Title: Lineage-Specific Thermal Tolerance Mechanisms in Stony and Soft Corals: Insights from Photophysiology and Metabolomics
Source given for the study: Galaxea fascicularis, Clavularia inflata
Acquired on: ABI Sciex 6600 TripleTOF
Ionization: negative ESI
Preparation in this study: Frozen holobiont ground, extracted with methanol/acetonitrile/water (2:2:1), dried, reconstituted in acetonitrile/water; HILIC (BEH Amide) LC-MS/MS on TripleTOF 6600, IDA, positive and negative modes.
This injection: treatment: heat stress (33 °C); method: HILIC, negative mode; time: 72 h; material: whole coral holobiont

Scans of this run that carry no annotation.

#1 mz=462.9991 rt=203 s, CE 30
61.990 (31), 320.986 (100)

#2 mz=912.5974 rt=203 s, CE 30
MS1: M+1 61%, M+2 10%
912.597 (100), 912.735 (1)

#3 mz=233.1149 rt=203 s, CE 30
108.018 (79), 154.951 (63), 172.953 (100)

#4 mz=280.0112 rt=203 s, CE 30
61.991 (93), 78.035 (100), 122.025 (44)

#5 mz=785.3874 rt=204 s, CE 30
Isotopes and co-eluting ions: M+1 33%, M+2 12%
253.089 (4), 283.240 (6), 327.206 (3), 327.232 (29), 397.132 (100), 415.133 (16), 415.148 (32), 677.385 (6), 725.337 (8), 725.368 (19)

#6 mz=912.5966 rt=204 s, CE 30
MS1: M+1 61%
89.022 (1), 179.055 (1), 397.122 (1), 750.502 (1), 750.513 (1), 750.570 (1), 894.577 (2), 912.602 (100)

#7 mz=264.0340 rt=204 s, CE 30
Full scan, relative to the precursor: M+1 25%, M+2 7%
78.036 (100), 122.025 (80)

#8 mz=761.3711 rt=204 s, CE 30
122.021 (2), 303.222 (5), 397.124 (52), 415.137 (28), 701.333 (100), 701.371 (15)

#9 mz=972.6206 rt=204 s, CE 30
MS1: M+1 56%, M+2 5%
912.597 (100)

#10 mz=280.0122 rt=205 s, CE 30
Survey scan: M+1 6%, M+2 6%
61.991 (100), 78.034 (29), 80.970 (6), 122.024 (36)

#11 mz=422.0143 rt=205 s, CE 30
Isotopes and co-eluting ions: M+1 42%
61.990 (94), 280.008 (100)

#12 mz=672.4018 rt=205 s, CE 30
262.102 (81), 397.139 (100)

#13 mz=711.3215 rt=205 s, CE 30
235.074 (5), 253.210 (8), 397.129 (100), 415.137 (30), 651.341 (18), 651.378 (18), 711.319 (3)

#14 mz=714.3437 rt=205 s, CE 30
179.053 (4), 255.233 (3), 256.233 (10), 256.257 (4), 397.130 (100), 398.130 (86), 415.142 (36), 416.139 (3), 416.152 (17), 653.373 (10), 654.370 (60), 654.409 (6)

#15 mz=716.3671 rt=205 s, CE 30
61.988 (100), 397.123 (26), 398.133 (26), 399.136 (44), 400.132 (23), 415.157 (30), 617.100 (29), 618.577 (58), 619.003 (44), 620.348 (22), 621.363 (29), 622.268 (29), 622.713 (66), 623.163 (29), 625.284 (29), 654.382 (30), 656.393 (45), 686.380 (35)

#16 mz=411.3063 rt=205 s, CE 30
42.000 (78), 59.014 (100), 221.161 (31), 290.914 (36)

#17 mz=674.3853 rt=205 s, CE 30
89.029 (10), 101.020 (2), 119.039 (9), 161.045 (4), 179.056 (7), 235.091 (10), 275.200 (19), 275.217 (5), 276.199 (49), 305.084 (6), 397.126 (100), 398.144 (87), 415.143 (47), 415.164 (15), 416.150 (54)

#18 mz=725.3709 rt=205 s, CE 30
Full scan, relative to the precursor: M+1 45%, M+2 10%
327.224 (100), 397.133 (87), 415.146 (56), 415.167 (24)

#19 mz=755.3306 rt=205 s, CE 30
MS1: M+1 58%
419.112 (8), 673.337 (3), 695.306 (100), 695.355 (2), 755.330 (2)

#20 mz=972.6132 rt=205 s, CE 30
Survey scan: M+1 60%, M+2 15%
912.600 (100)

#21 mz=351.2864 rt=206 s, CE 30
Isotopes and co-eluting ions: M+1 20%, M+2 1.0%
59.014 (97), 248.973 (100)

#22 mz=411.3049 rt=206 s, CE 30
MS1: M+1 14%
42.001 (16), 59.012 (19), 59.018 (4), 221.163 (100)

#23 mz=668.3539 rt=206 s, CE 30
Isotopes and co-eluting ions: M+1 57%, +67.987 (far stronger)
594.331 (100)

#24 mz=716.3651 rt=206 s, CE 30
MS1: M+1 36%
61.989 (100), 398.131 (70), 398.148 (17)

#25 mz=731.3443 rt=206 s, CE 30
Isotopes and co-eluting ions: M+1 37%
229.185 (5), 235.072 (6), 273.180 (9), 397.133 (42), 415.138 (100), 415.158 (20), 671.352 (5), 695.318 (8)

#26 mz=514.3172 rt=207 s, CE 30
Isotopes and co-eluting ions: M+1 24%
186.118 (9), 470.280 (100), 470.304 (93)

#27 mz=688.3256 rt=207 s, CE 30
61.992 (100)

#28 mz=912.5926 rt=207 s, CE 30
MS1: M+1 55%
61.819 (100)

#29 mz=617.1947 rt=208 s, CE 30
59.012 (8), 474.875 (5), 511.139 (20), 557.049 (15), 570.126 (26), 572.944 (26), 585.154 (66), 585.182 (100)

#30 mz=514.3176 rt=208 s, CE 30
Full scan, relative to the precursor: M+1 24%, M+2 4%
186.118 (5), 369.291 (3), 413.272 (3), 426.299 (5), 470.294 (100), 470.324 (2), 484.307 (4), 514.323 (17)

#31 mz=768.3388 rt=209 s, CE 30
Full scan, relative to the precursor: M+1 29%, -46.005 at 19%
505.177 (1), 708.313 (4), 724.308 (28), 724.364 (3), 765.902 (3), 768.337 (100)

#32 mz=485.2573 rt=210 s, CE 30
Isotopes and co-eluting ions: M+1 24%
110.025 (18), 130.090 (22), 201.029 (100), 243.136 (20), 256.163 (7), 300.161 (48)

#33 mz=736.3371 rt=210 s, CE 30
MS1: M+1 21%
61.989 (100), 275.191 (15), 276.197 (11), 397.133 (81), 398.139 (18), 399.134 (13), 400.142 (26), 415.137 (58), 673.335 (9), 676.310 (17), 676.343 (17), 676.365 (37)

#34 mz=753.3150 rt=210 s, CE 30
437.117 (100), 693.275 (40), 693.305 (40)

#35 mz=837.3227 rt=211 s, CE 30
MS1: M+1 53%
519.105 (12), 695.311 (27), 777.286 (43), 777.320 (100)

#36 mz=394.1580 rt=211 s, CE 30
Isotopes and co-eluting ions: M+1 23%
350.134 (100)

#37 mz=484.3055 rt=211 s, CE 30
59.019 (25), 423.254 (100), 440.320 (34)

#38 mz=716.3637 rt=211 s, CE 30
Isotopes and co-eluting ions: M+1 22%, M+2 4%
61.988 (100)

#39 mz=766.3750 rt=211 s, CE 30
61.989 (2), 265.146 (4), 722.318 (3), 722.360 (22), 766.383 (100)

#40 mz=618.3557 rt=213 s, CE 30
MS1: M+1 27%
59.013 (3), 116.031 (3), 126.053 (3), 132.068 (10), 144.065 (39), 188.057 (12), 190.069 (9), 262.091 (50), 311.273 (8), 471.198 (13), 518.256 (7), 546.345 (30), 555.890 (7), 573.962 (11), 574.245 (11), 600.354 (56), 618.360 (100)

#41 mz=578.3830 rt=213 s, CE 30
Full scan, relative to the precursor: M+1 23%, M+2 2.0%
61.987 (5), 359.214 (2), 405.278 (12), 423.285 (25), 500.942 (3), 504.342 (100), 504.387 (6), 519.369 (62), 534.385 (11)

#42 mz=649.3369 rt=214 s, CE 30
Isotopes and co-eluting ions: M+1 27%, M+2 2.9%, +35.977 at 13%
89.024 (4), 141.015 (5), 143.035 (6), 161.043 (4), 235.087 (13), 249.179 (7), 251.198 (42), 305.086 (6), 397.134 (100), 398.137 (13), 399.131 (20), 415.142 (35), 416.140 (6), 417.138 (6), 417.148 (6), 465.165 (5), 605.327 (10), 649.335 (14)

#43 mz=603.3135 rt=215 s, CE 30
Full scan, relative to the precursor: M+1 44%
515.307 (6), 559.283 (56), 559.301 (51), 603.314 (100)

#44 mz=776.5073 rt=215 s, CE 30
241.019 (1), 774.076 (1), 776.506 (100)

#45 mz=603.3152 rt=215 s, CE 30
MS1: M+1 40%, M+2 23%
267.186 (5), 559.264 (11), 559.297 (100), 603.315 (10)

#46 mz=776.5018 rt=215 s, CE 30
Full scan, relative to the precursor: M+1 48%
776.506 (100)

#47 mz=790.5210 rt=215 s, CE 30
772.798 (1), 776.468 (1), 776.503 (7), 790.521 (100)

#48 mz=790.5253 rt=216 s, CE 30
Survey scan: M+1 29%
61.991 (1), 398.134 (2), 790.523 (100)

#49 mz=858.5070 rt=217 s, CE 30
776.487 (28), 776.517 (32), 776.549 (3), 798.474 (100), 798.508 (15)

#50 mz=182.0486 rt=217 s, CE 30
79.959 (100), 80.963 (19)

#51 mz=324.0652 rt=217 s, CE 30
136.045 (100), 144.061 (51)

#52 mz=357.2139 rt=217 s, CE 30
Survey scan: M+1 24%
59.015 (25), 61.988 (7), 130.087 (40), 209.080 (27), 254.187 (29), 256.975 (100), 323.169 (8)

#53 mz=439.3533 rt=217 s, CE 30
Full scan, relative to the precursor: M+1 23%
129.106 (33), 131.083 (83), 173.094 (100)

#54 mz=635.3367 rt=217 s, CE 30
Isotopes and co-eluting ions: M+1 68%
591.322 (22), 635.336 (100)

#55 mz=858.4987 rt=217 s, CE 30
776.485 (26), 776.520 (78), 798.451 (37), 798.475 (100), 798.503 (11), 858.506 (65)

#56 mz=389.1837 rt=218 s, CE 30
59.014 (100), 116.048 (8), 203.097 (34), 285.006 (40)

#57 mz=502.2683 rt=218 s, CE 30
61.988 (11), 126.026 (22), 130.087 (17), 202.021 (62), 216.993 (14), 217.002 (100), 217.995 (21), 218.015 (7), 243.122 (38), 371.177 (47), 414.248 (10)

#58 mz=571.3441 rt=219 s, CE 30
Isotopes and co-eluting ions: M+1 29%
152.028 (6), 152.046 (10), 152.992 (8), 485.261 (7), 527.313 (22), 527.336 (16), 541.295 (11), 541.318 (4), 571.342 (100)

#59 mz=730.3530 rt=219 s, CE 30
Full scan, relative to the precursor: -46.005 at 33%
152.037 (6), 730.345 (100)

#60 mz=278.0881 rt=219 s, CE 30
61.986 (39), 98.027 (85), 136.073 (100)

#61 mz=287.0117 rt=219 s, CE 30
59.017 (100), 61.991 (68), 101.007 (65), 144.999 (52)

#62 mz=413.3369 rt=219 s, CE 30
59.015 (8), 129.101 (6), 131.081 (100), 173.086 (21), 173.099 (7), 353.005 (4), 395.321 (34), 413.332 (11)

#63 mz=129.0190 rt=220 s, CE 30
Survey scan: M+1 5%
41.004 (100)

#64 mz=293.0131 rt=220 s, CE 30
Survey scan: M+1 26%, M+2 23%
43.002 (14), 120.976 (14), 138.988 (29), 143.984 (12), 230.995 (100)

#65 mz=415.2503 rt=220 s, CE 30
59.013 (29), 130.087 (100), 174.992 (54), 314.968 (89), 318.920 (34), 318.979 (45), 371.223 (48), 378.931 (61), 385.238 (49)

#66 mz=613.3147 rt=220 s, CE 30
472.417 (17), 485.259 (100), 527.325 (9), 557.312 (14), 569.302 (28)

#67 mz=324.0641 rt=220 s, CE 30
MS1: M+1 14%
57.978 (23), 97.996 (71), 99.048 (21), 124.011 (80), 124.044 (21), 126.061 (33), 136.039 (30), 139.033 (100), 151.019 (21), 151.027 (18), 154.048 (21), 186.067 (29), 189.040 (35), 204.054 (18), 205.027 (97), 217.037 (19), 220.055 (50), 232.052 (52)

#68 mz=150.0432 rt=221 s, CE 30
41.017 (10), 61.987 (13), 65.997 (18), 66.010 (100), 78.008 (12), 80.029 (28), 108.015 (30), 114.936 (29), 123.902 (18), 133.018 (31)

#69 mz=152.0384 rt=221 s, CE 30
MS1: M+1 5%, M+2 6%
79.958 (100)

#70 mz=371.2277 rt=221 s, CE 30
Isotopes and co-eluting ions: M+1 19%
59.014 (16), 130.088 (16), 143.120 (17), 169.096 (18), 197.167 (19), 371.224 (100)

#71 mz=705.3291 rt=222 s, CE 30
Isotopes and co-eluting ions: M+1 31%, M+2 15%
89.026 (15), 119.035 (8), 129.055 (4), 152.039 (15), 161.045 (8), 221.061 (2), 227.180 (5), 235.082 (12), 245.190 (13), 263.074 (3), 271.167 (11), 289.181 (100), 307.203 (3), 397.131 (86), 415.126 (42), 415.146 (55), 415.178 (17)

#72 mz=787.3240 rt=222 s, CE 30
61.990 (5), 152.037 (56), 437.104 (26), 437.123 (100)

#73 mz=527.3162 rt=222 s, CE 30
510.294 (72), 527.323 (100)

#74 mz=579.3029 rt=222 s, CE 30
152.041 (16), 516.913 (6), 549.275 (27), 549.299 (100)
